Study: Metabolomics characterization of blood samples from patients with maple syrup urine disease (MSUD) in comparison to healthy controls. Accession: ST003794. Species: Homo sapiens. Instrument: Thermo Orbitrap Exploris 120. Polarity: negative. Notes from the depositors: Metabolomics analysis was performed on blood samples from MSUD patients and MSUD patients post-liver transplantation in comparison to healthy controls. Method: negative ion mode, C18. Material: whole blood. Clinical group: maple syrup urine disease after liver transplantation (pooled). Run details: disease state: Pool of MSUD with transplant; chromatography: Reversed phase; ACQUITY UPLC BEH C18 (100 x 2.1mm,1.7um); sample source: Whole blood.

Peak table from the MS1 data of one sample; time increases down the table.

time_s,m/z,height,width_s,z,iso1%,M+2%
115,199.8511,5.1e4,3,-,-,-
115,483.1518,3.8e5,3,1,26,-
115,164.0717,2.8e5,2,-,-,-
115,167.1077,2.0e5,3,-,-,-
115,540.9447,1.6e5,9,1,36,-
115,541.2050,9.4e4,2,-,-,-
115,394.9758,8.8e4,2,-,-,-
115,395.1899,8.7e4,1,-,-,-
115,214.8593,7.3e4,6,-,-,-
115,201.1496,7.2e4,12,-,-,-
115,149.0482,6.5e4,1,-,-,-
115,446.2913,6.4e4,5,-,-,-
115,483.1692,5.1e4,10,-,-,-
115,353.2334,5.8e5,4,1,23,-
115,217.9617,2.5e5,16,-,-,-
115,385.1324,2.1e5,2,-,-,-
115,680.0356,1.5e5,2,-,-,-
115,673.1868,1.1e5,3,-,-,-
115,574.2790,1.1e5,7,-,-,-
115,295.1916,9.9e4,5,-,-,-
115,395.2247,8.0e4,4,-,-,-
115,495.1514,8.0e4,4,-,-,-
115,539.9488,7.5e4,10,-,-,-
115,399.2210,7.4e4,6,-,-,-
115,495.1693,7.2e4,8,-,-,-
115,641.0908,6.2e4,38,-,-,-
116,231.8696,6.0e5,13,-,-,-
116,368.9766,4.9e5,2,-,-,-
116,228.8750,2.6e5,12,-,-,-
116,227.1653,2.3e5,5,-,-,-
116,451.1431,2.0e5,5,1,29,-
116,417.1555,1.7e5,4,1,24,-
116,249.1496,1.5e5,9,-,-,-
116,284.2232,1.3e5,2,-,-,-
116,307.1894,1.3e5,2,-,-,-
116,247.0721,1.3e5,2,-,-,-
116,478.1985,1.1e5,2,-,-,-
116,477.1768,1.0e5,3,-,-,-
116,401.1478,5.3e4,1,-,-,-
116,402.1456,5.2e4,1,-,-,-
